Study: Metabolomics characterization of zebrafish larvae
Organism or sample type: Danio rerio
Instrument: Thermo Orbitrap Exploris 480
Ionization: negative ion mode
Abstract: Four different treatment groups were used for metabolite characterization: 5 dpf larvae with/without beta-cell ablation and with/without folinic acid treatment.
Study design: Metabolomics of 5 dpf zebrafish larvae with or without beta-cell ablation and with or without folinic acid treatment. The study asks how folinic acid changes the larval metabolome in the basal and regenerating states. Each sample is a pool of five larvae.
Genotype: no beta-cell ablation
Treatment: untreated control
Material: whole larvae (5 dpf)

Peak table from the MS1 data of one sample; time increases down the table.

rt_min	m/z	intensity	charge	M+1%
7.61	217.989	8.4e4	-	-
7.61	226.128	7.7e4	-	-
7.61	513.314	7.0e4	-	-
7.61	532.158	5.9e4	-	-
7.61	195.114	5.2e4	-	-
7.62	216.028	2.8e5	-	-
7.62	331.128	2.3e5	-	-
7.62	147.030	1.5e5	-	-
7.62	397.115	9.5e4	-	-
7.62	381.043	6.4e4	-	-
7.62	193.984	6.2e4	-	-
7.62	293.052	6.0e4	-	-
7.62	452.049	5.7e4	-	-
7.62	191.035	5.2e4	-	-
7.64	123.061	3.9e5	-	-
7.64	77.029	3.0e5	-	-
7.64	102.020	1.4e5	-	-
7.64	170.013	1.2e5	-	-
7.64	115.004	7.4e4	-	-
7.66	120.032	2.3e5	-	-
7.66	202.066	6.1e4	-	-
7.67	894.346	4.0e5	2	122
7.67	111.009	2.8e5	-	-
7.67	180.095	2.7e5	-	-
7.67	181.107	1.8e5	-	-
7.67	375.153	1.4e5	-	-
7.67	893.342	1.0e5	2	169
7.67	280.088	9.7e4	-	-
7.67	452.121	6.7e4	-	-
7.67	202.091	6.4e4	-	-
7.67	294.077	6.3e4	-	-
7.67	171.078	5.2e4	-	-
7.68	402.165	4.1e5	-	-
7.68	439.097	3.0e5	1	22
7.68	189.088	2.7e5	-	-
7.68	518.143	2.3e5	-	-
7.68	164.039	1.9e5	-	-
7.68	482.961	1.9e5	-	-
7.68	365.134	1.8e5	-	-
7.68	341.109	1.3e5	-	-
7.68	321.060	1.0e5	-	-
7.68	521.007	1.0e5	-	-
7.68	175.072	8.8e4	-	-
7.68	505.118	8.3e4	-	-
7.68	389.168	7.2e4	-	-
7.69	643.089	6.9e4	-	-
7.69	257.091	6.6e4	-	-
7.70	96.976	7.0e4	-	-
7.70	298.142	6.3e4	-	-
7.71	74.025	5.3e5	-	-
7.71	291.131	4.3e5	1	12
7.71	146.060	2.2e5	-	-
7.71	286.081	1.5e5	-	-
7.71	104.043	1.3e5	-	-
7.71	98.974	5.2e4	-	-
7.73	109.041	3.1e5	1	8
7.73	111.009	3.1e5	-	-
7.73	151.069	2.5e5	-	-
7.73	265.021	2.5e5	-	-
7.73	313.113	2.0e5	-	-
7.73	250.050	1.8e5	-	-
7.73	438.105	1.8e5	-	-
7.73	312.026	1.5e5	-	-
7.73	134.062	1.5e5	-	-
7.73	220.062	1.4e5	-	-
7.73	125.036	1.1e5	-	-
7.73	408.206	1.0e5	-	-
7.73	213.049	8.4e4	-	-
7.73	323.078	8.4e4	-	-
7.73	229.060	8.4e4	-	-
7.73	182.059	8.1e4	-	-
7.73	403.195	7.7e4	-	-
7.73	373.209	7.5e4	-	-
7.73	335.139	6.6e4	-	-
7.73	378.013	6.6e4	-	-
7.73	101.072	6.2e4	-	-
7.73	202.091	5.8e4	-	-
7.73	301.117	5.7e4	-	-
7.73	426.105	5.6e4	-	-
7.73	487.178	5.2e4	-	-
7.73	383.115	5.1e4	-	-
7.74	255.139	7.0e4	-	-
7.77	108.042	8.9e4	-	-
7.77	256.130	6.1e4	-	-
7.77	272.087	6.0e4	-	-
7.78	276.098	4.9e5	-	-
7.78	174.088	4.9e5	1	7
7.78	648.268	3.3e5	1	8
7.78	119.035	2.9e5	-	-
7.78	287.101	2.8e5	1	12
7.78	121.030	2.6e5	1	9
7.78	202.012	2.6e5	-	-
7.78	137.054	2.3e5	-	-
7.78	265.056	1.8e5	-	-
7.78	647.766	1.8e5	-	-
7.78	678.279	1.5e5	-	-
7.78	374.075	1.3e5	-	-
7.78	87.009	1.3e5	-	-
7.78	113.036	1.2e5	-	-
7.78	677.777	1.0e5	-	-
7.78	114.020	9.0e4	-	-
7.78	272.065	8.9e4	-	-
7.78	161.057	8.7e4	-	-
7.78	314.112	8.1e4	-	-
7.78	275.094	7.5e4	-	-
7.78	670.769	5.8e4	2	132
7.78	186.038	5.7e4	-	-
7.78	837.849	5.5e4	-	-
7.78	646.763	5.5e4	2	124
7.79	223.994	6.0e4	-	-
7.80	229.023	2.5e5	-	-
7.80	342.120	1.8e5	1	19
7.84	196.895	2.8e5	-	-
7.84	185.028	2.1e5	-	-
7.84	111.009	2.0e5	-	-
7.84	222.062	2.0e5	-	-
7.84	239.077	1.7e5	-	-
7.84	118.051	1.6e5	-	-
7.84	98.972	1.1e5	-	-
7.84	302.052	8.6e4	-	-
7.84	722.797	7.3e4	-	-
7.84	99.009	6.5e4	-	-
7.84	175.947	5.4e4	-	-
7.85	762.315	4.7e5	1	9
7.85	126.965	4.5e5	-	-
7.85	781.293	3.4e5	1	10
7.85	730.800	3.1e5	-	-
7.85	761.813	2.8e5	1	18
7.85	754.806	2.4e5	2	122
7.85	140.986	2.2e5	-	-
7.85	780.791	2.0e5	1	22
7.85	730.298	1.6e5	-	-
7.85	754.305	1.3e5	-	-
7.85	93.021	1.2e5	-	-
7.85	384.099	1.2e5	1	17
7.85	723.299	1.1e5	-	-
7.85	188.068	9.5e4	-	-
7.85	265.075	9.4e4	-	-
7.85	158.939	9.4e4	-	-
7.85	780.290	9.0e4	-	-
7.85	365.051	8.1e4	-	-
7.85	760.810	7.8e4	2	150
7.85	81.368	7.4e4	-	-
7.85	145.008	6.8e4	-	-
7.85	729.295	6.1e4	2	134
7.85	670.276	6.0e4	-	-
7.85	202.090	5.2e4	-	-
7.86	89.024	1.5e5	-	-
7.86	96.976	1.1e5	-	-
7.89	845.850	2.6e5	2	151
7.89	439.086	2.2e5	1	13
7.89	387.115	1.2e5	-	-
7.89	806.834	6.1e4	2	136
7.89	234.914	5.1e4	-	-
7.90	838.842	2.0e5	-	-
7.90	401.130	2.0e5	1	16
7.90	864.326	1.3e5	-	-
7.90	341.109	1.3e5	1	11
7.90	838.340	1.1e5	-	-
7.90	384.115	9.6e4	-	-
7.91	844.847	7.2e4	-	-
7.92	845.348	1.3e5	-	-
7.93	814.836	5.7e5	-	-
7.93	814.334	3.3e5	-	-
7.93	839.343	3.3e5	1	12
7.93	864.827	3.1e5	2	118
7.93	88.988	2.6e5	-	-
7.93	174.954	1.3e5	-	-
7.93	161.046	1.3e5	-	-
7.93	94.981	1.2e5	-	-
7.93	357.178	1.1e5	1	21
7.93	90.706	1.1e5	-	-
7.93	96.976	1.0e5	-	-
7.93	176.949	9.8e4	-	-
7.93	90.650	7.5e4	-	-
7.93	812.829	7.1e4	2	143
7.93	888.298	6.7e4	3	121
7.95	761.757	1.1e5	2	66
7.95	413.170	1.0e5	-	-
7.95	302.147	7.7e4	-	-
7.97	179.056	5.5e5	1	6
7.97	239.077	5.4e5	1	8
7.97	222.062	4.0e5	1	8
7.97	225.061	2.0e5	-	-
7.97	451.126	1.4e5	-	-
7.97	353.149	1.3e5	-	-
7.97	277.033	9.7e4	-	-
7.97	318.169	5.9e4	-	-
7.98	899.374	4.1e5	-	-
7.98	274.141	2.7e5	1	11
7.98	898.370	1.5e5	2	147
8.01	288.169	1.3e5	-	-
8.02	288.131	2.4e5	1	12
8.02	75.009	2.2e5	-	-
8.02	116.929	1.9e5	-	-
8.02	98.025	1.7e5	-	-
8.02	252.039	1.2e5	-	-
8.02	286.189	8.4e4	1	13
8.02	86.025	5.9e4	-	-
8.05	93.009	2.1e5	-	-
8.08	120.032	1.7e5	-	-
8.10	485.161	7.3e4	-	-
8.12	116.929	2.2e5	-	-
8.12	75.009	1.2e5	-	-
8.12	239.115	5.3e4	-	-
8.16	78.959	2.3e5	-	-
8.17	205.119	1.0e5	-	-
8.18	222.135	2.5e5	1	8
8.18	83.025	2.4e5	-	-
8.18	106.041	1.9e5	-	-
8.18	208.119	9.9e4	-	-
8.18	188.104	5.8e4	-	-
8.18	91.030	5.3e4	-	-
8.20	112.986	2.3e5	-	-
8.20	88.988	2.3e5	-	-
8.20	156.001	6.7e4	-	-
8.20	135.030	6.2e4	-	-
8.21	132.030	6.9e4	-	-
8.22	244.093	2.6e5	-	-
8.22	267.079	9.4e4	-	-
8.22	343.074	7.6e4	-	-
8.22	319.037	6.4e4	-	-
8.22	235.076	6.3e4	-	-
8.22	196.099	6.1e4	-	-
8.23	103.015	1.4e5	-	-
8.24	197.102	3.5e5	-	-
8.24	220.088	2.0e5	-	-
8.24	296.083	1.3e5	-	-
8.24	243.042	8.1e4	-	-
8.24	247.093	5.6e4	-	-
8.24	197.109	5.2e4	-	-
8.25	252.988	5.2e4	-	-
8.28	258.182	1.2e5	1	15
8.29	272.173	5.3e4	-	-
8.30	116.929	3.2e5	-	-
8.30	119.035	2.5e5	-	-
8.30	124.002	2.3e5	-	-
8.30	195.906	1.4e5	-	-
8.30	272.883	1.0e5	-	-
8.30	196.902	6.7e4	-	-
8.30	208.935	6.4e4	-	-
8.31	89.024	1.3e5	-	-
8.32	120.032	1.6e5	-	-
8.32	96.976	5.4e4	-	-
8.34	116.929	3.5e5	-	-
8.34	260.136	5.5e4	-	-
8.35	240.871	9.7e4	-	-
8.35	689.295	8.2e4	-	-
8.35	238.870	5.9e4	-	-
8.35	237.871	5.8e4	-	-
8.36	85.004	5.5e5	-	-
8.36	78.959	1.7e5	-	-
8.36	204.059	1.2e5	1	16
8.36	234.872	5.7e4	-	-
8.36	232.130	5.5e4	-	-
8.37	112.986	2.1e5	-	-
8.37	236.953	8.4e4	-	-
8.43	202.988	6.7e4	-	-
8.45	232.979	1.1e5	-	-
8.45	244.167	8.0e4	-	-
8.46	112.986	2.6e5	-	-
8.46	109.986	7.4e4	-	-
8.46	164.957	6.3e4	-	-
8.47	124.002	3.3e5	-	-
8.47	119.035	2.7e5	-	-
8.47	218.964	5.6e4	-	-
8.48	93.009	1.8e5	-	-
8.49	120.032	1.6e5	-	-
8.49	274.152	1.2e5	-	-
8.51	196.994	1.7e5	-	-
8.51	106.041	1.5e5	-	-
8.51	232.925	1.5e5	-	-
8.51	109.041	9.2e4	-	-
8.51	154.947	7.9e4	-	-
8.51	173.958	7.4e4	-	-
8.52	195.051	4.0e5	-	-
8.53	242.200	6.5e4	-	-
8.57	85.004	4.7e5	-	-
8.60	124.002	2.7e5	-	-
8.60	119.035	2.6e5	-	-
8.60	178.973	1.5e5	-	-
8.60	166.984	7.9e4	-	-
8.60	98.025	7.5e4	-	-
8.60	270.003	7.0e4	-	-
8.60	202.090	5.2e4	-	-
8.62	246.146	1.2e5	1	11
8.62	680.290	1.1e5	-	-
8.62	180.088	8.4e4	-	-
8.62	679.788	6.2e4	-	-
8.62	99.006	5.6e4	-	-
8.63	142.020	5.2e4	-	-
8.66	764.326	1.2e5	1	16
8.66	763.825	7.4e4	-	-
8.68	115.040	7.4e4	-	-
8.70	120.032	1.7e5	-	-
8.71	127.001	4.5e5	-	-
8.71	124.002	2.7e5	-	-
8.71	94.981	1.1e5	-	-
8.73	93.009	1.5e5	-	-
8.75	75.009	1.2e5	-	-
8.76	103.015	1.5e5	-	-
8.76	89.024	1.2e5	-	-
8.82	223.020	5.4e4	-	-
8.84	158.939	8.4e4	-	-
8.84	152.047	5.8e4	-	-
8.86	120.032	1.6e5	-	-
8.87	116.929	3.5e5	-	-
8.87	83.025	1.9e5	-	-
8.88	85.004	5.7e5	-	-
8.90	236.870	6.1e4	-	-
8.90	164.896	5.7e4	-	-
8.91	240.871	1.7e5	-	-
8.91	237.871	1.2e5	-	-
8.91	238.870	1.1e5	-	-
8.91	234.872	9.9e4	-	-
8.91	159.894	9.5e4	-	-
8.91	242.873	6.5e4	-	-
8.92	124.002	2.6e5	-	-
8.92	272.883	1.7e5	-	-
8.92	195.906	1.6e5	-	-
8.92	236.953	1.1e5	-	-
8.92	208.935	9.2e4	-	-
8.92	239.871	7.0e4	-	-
8.92	196.903	5.6e4	-	-
8.92	192.911	5.3e4	-	-
8.93	116.929	4.0e5	-	-
8.93	119.035	2.7e5	-	-
8.93	161.894	5.2e4	-	-
8.94	83.025	1.7e5	-	-
8.96	78.959	9.7e4	-	-
8.97	162.893	1.3e5	-	-
8.97	160.893	8.3e4	-	-
8.97	156.895	7.6e4	-	-
8.99	112.986	2.3e5	-	-
8.99	216.135	7.9e4	-	-
9.01	98.025	1.1e5	-	-
9.02	134.047	1.4e5	-	-
9.02	202.091	5.2e4	-	-
9.04	187.001	1.4e5	-	-
9.04	252.039	7.2e4	-	-
9.04	244.142	6.0e4	-	-
9.04	221.031	5.7e4	-	-
9.05	180.931	6.8e4	-	-
9.05	338.968	5.6e4	-	-
9.07	151.040	6.2e4	-	-
9.07	380.880	5.1e4	-	-
9.08	292.924	8.5e4	-	-
9.08	212.957	6.0e4	-	-
9.09	105.019	8.0e4	-	-
9.09	97.978	6.3e4	-	-
9.09	157.007	5.9e4	-	-
9.10	129.955	3.9e5	-	-
9.10	144.979	2.0e5	-	-
9.10	115.040	1.2e5	-	-
9.10	89.024	1.1e5	-	-
9.10	145.969	9.5e4	-	-
9.10	868.749	6.8e4	-	-
9.12	92.025	5.2e4	-	-
9.13	85.004	5.2e5	-	-
9.13	310.898	1.5e5	-	-
9.13	636.858	1.1e5	-	-
9.13	814.798	7.4e4	-	-
9.13	816.796	6.7e4	-	-
9.13	307.898	6.0e4	-	-
9.13	146.035	5.9e4	-	-
9.13	450.963	5.4e4	-	-
9.14	730.837	5.5e5	-	-
9.14	531.884	5.4e5	-	-
9.14	321.914	4.3e5	-	-
9.14	437.909	4.2e5	-	-
9.14	83.025	3.1e5	-	-
9.14	732.836	2.8e5	1	22
9.14	629.860	2.8e5	-	-
9.14	326.912	2.1e5	-	-
9.14	75.009	1.5e5	-	-
9.14	631.859	1.3e5	-	-
9.14	423.886	1.0e5	-	-
9.14	126.955	7.4e4	-	-
9.14	811.797	7.0e4	-	-
9.14	617.843	6.2e4	-	-
9.14	157.009	5.2e4	-	-
9.16	618.845	3.4e5	-	-
9.16	226.937	2.2e5	-	-
9.16	522.866	2.0e5	-	-
9.16	620.844	1.5e5	-	-
9.16	825.815	1.1e5	-	-
9.16	323.912	1.1e5	-	-
9.16	827.813	7.8e4	-	-
9.16	829.815	7.0e4	-	-
9.16	508.851	6.5e4	-	-
9.16	145.968	6.0e4	-	-
9.16	846.827	5.5e4	-	-
9.16	702.806	5.3e4	-	-
9.16	223.937	5.2e4	-	-
9.17	325.908	1.2e5	-	-
9.18	731.838	1.1e5	-	-
9.18	815.799	6.5e4	-	-
9.19	83.025	5.4e5	-	-
9.19	119.035	3.6e5	-	-
9.19	98.025	2.6e5	-	-
